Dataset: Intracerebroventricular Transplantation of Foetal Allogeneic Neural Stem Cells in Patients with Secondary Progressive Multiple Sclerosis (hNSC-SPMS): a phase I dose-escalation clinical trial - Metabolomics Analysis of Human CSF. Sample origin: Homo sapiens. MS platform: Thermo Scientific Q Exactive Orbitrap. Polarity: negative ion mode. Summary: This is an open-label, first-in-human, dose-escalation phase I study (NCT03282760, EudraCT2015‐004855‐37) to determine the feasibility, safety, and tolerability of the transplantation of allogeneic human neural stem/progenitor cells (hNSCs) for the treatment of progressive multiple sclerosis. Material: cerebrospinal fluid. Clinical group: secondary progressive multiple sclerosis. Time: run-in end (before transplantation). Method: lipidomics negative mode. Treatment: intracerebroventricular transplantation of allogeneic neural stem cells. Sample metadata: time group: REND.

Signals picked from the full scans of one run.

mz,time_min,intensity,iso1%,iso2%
182.1180,4.10,8.0e3,-,-
680.5509,4.10,1.1e4,-,-
283.1922,4.10,9.4e3,-,-
581.1411,4.10,9.1e3,-,-
454.1726,4.10,8.2e3,-,-
294.1829,4.11,9.5e3,-,-
135.0440,4.11,7.0e3,-,-
438.8291,4.11,6.7e3,-,-
431.0331,4.12,9.6e3,-,-
265.1561,4.12,9.0e3,-,-
243.1968,4.12,8.7e3,-,-
179.0706,4.12,8.6e3,-,-
385.1731,4.12,8.5e3,-,-
279.1719,4.12,8.5e3,-,-
471.3002,4.12,7.8e3,-,-
194.0818,4.12,7.5e3,-,-
197.1179,4.12,1.0e4,-,-
255.1719,4.12,9.1e3,-,-
232.9753,4.12,9.0e3,-,-
449.2949,4.12,8.2e3,-,-
208.0976,4.12,7.9e3,-,-
438.1771,4.12,7.2e3,-,-
306.2014,4.13,1.2e4,-,-
213.1131,4.13,7.8e3,-,-
643.5773,4.13,7.5e3,-,-
1028.8980,4.14,9.6e3,-,-
200.9043,4.14,9.1e3,-,-
148.0507,4.14,8.4e3,-,-
582.3783,4.14,7.9e3,-,-
245.1509,4.15,9.4e3,-,-
646.1320,4.15,8.3e3,-,-
478.2170,4.15,8.1e3,-,-
152.0820,4.16,9.8e3,-,-
243.1796,4.16,9.1e3,-,-
669.1209,4.16,8.8e3,-,-
182.0929,4.16,8.2e3,-,-
207.0876,4.16,8.2e3,-,-
286.2029,4.16,7.5e3,-,-
154.9328,4.16,7.3e3,-,-
302.1978,4.16,6.9e3,-,-
991.8367,4.17,9.5e3,-,-
279.2334,4.17,9.1e3,-,-
156.9801,4.17,9.0e3,-,-
497.1676,4.17,7.9e3,-,-
582.1050,4.17,7.4e3,-,-
231.0905,4.17,7.2e3,-,-
391.1922,4.18,9.8e3,-,-
1098.9583,4.18,8.1e3,-,-
189.1127,4.18,8.0e3,-,-
159.0767,4.18,1.7e4,-,-
283.2285,4.18,9.4e3,-,-
142.0499,4.18,9.0e3,-,-
227.1288,4.18,7.4e3,-,-
284.1621,4.19,1.1e4,-,-
145.0860,4.19,1.1e4,-,-
259.1219,4.19,8.2e3,-,-
194.0818,4.19,7.6e3,-,-
505.0520,4.19,7.6e3,-,-
521.3904,4.19,7.5e3,-,-
290.9694,4.19,7.2e3,-,-
729.1787,4.19,7.1e3,-,-
171.0656,4.20,1.0e4,-,-
175.0870,4.20,9.5e3,-,-
182.1180,4.20,9.0e3,-,-
143.0816,4.20,8.5e3,-,-
177.0663,4.20,8.1e3,-,-
292.0258,4.21,1.4e4,-,-
468.2894,4.21,1.2e4,-,-
235.1452,4.21,9.0e3,-,-
223.3766,4.21,1.2e4,-,-
294.1829,4.21,7.9e3,-,-
255.1718,4.21,7.4e3,-,-
204.1238,4.21,7.2e3,-,-
232.9649,4.22,1.6e4,-,-
594.3759,4.22,1.3e4,-,-
223.1086,4.22,1.1e4,-,-
205.0979,4.22,1.0e4,-,-
226.1083,4.22,9.3e3,-,-
204.0261,4.22,8.9e3,-,-
192.0774,4.22,7.6e3,-,-
217.1192,4.23,1.6e4,-,-
702.5430,4.23,7.1e3,-,-
365.1646,4.23,1.5e4,-,-
1017.8574,4.23,1.0e4,-,-
135.0441,4.23,9.3e3,-,-
142.0863,4.23,8.6e3,-,-
183.0366,4.23,7.0e3,-,-
212.0927,4.24,1.1e4,-,-
188.0825,4.24,8.9e3,-,-
702.3373,4.24,7.7e3,-,-
205.1594,4.25,9.1e3,-,-
182.0929,4.25,8.6e3,-,-
196.1087,4.26,8.2e3,-,-
254.2210,4.26,8.0e3,-,-
372.0941,4.26,7.8e3,-,-
989.8359,4.26,1.6e4,-,-
174.9913,4.26,1.0e4,-,-
454.2090,4.26,8.1e3,-,-
191.1073,4.26,7.9e3,-,-
407.2659,4.27,5.7e4,-,-
